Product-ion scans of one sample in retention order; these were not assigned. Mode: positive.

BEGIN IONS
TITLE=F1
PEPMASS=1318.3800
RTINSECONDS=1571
443.345 328
887.515 391
896.234 438
999.404 384
1001.273 372
1037.047 314
1047.714 306
1095.059 304
1139.361 485
1218.343 484
1229.340 637
1258.253 999
1268.682 467
1271.937 313
1285.285 357
1290.634 418
1300.395 351
1301.196 513
END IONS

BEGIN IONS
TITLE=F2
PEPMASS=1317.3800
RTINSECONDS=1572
486.265 149
781.221 339
989.296 285
995.263 261
1124.066 169
1199.236 159
1229.516 299
1232.089 241
1257.429 241
1263.576 154
1273.148 281
1274.044 154
1277.156 146
1279.254 155
1281.130 301
1281.852 358
1299.242 999
1300.173 332
END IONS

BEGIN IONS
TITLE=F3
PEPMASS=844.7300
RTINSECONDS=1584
545.574 52
546.560 98
547.567 163
548.586 165
549.572 150
572.565 63
573.590 76
598.605 98
599.590 146
600.600 51
601.620 66
809.851 97
827.059 158
827.858 999
END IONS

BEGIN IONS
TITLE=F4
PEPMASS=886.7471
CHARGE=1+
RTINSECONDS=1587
575.621 999
577.629 530
603.643 47
613.574 89
851.864 210
868.065 55
869.220 201
869.894 970
END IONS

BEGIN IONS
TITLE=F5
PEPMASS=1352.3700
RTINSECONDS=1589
281.109 151
282.138 88
325.026 141
341.173 369
342.112 82
343.183 97
355.099 962
356.132 325
357.120 180
359.089 95
415.153 106
429.150 999
430.159 430
431.123 490
503.168 394
504.204 210
505.215 208
1335.383 91
END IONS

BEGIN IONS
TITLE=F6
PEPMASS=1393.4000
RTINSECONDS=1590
608.598 637
952.382 352
1007.140 351
1039.199 392
1045.488 735
1050.788 660
1060.866 405
1161.960 384
1166.796 498
1172.338 328
1193.539 487
1250.157 466
1262.356 436
1272.091 328
1348.888 355
1357.554 664
1375.467 505
1376.471 999
END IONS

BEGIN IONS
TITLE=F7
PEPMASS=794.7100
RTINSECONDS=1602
493.513 237
494.505 445
495.523 620
496.501 999
497.485 245
519.510 285
520.535 622
521.518 363
522.512 462
547.541 245
548.534 592
549.534 268
550.546 223
575.600 211
576.596 637
577.583 214
776.795 361
777.879 143
END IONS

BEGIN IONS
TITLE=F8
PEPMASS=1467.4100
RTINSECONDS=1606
682.061 250
824.829 182
896.025 237
1138.300 221
1152.234 371
1182.906 178
1203.200 73
1225.586 94
1309.722 257
1389.814 130
1403.428 317
1407.147 232
1410.231 124
1428.904 280
1449.497 999
1450.413 203
1451.209 203
END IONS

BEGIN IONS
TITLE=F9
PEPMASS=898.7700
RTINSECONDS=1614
598.640 58
599.635 227
600.609 472
601.597 273
602.594 47
863.858 40
880.902 800
881.860 999
END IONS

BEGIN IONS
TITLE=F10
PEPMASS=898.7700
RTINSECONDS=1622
597.584 61
598.590 153
599.585 182
600.624 201
601.600 212
602.621 234
603.635 138
863.890 69
880.896 593
881.878 999
END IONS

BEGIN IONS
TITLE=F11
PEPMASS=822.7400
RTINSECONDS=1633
521.574 386
522.530 852
523.508 947
524.530 303
525.488 236
547.488 200
548.541 694
549.533 999
550.497 737
551.490 880
575.565 127
576.559 433
577.547 589
578.589 161
579.653 237
604.563 128
605.575 171
805.819 627
END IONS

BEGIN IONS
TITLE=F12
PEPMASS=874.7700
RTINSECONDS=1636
573.590 329
574.576 783
575.572 686
576.556 709
577.533 346
600.578 65
601.596 315
602.582 843
603.537 459
838.823 91
839.830 116
856.245 42
856.884 779
857.813 999
END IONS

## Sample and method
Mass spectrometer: LTQ Velos ETD
Method: LC-MS/MS lipidomics, positive mode
Run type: pooled QC
Title: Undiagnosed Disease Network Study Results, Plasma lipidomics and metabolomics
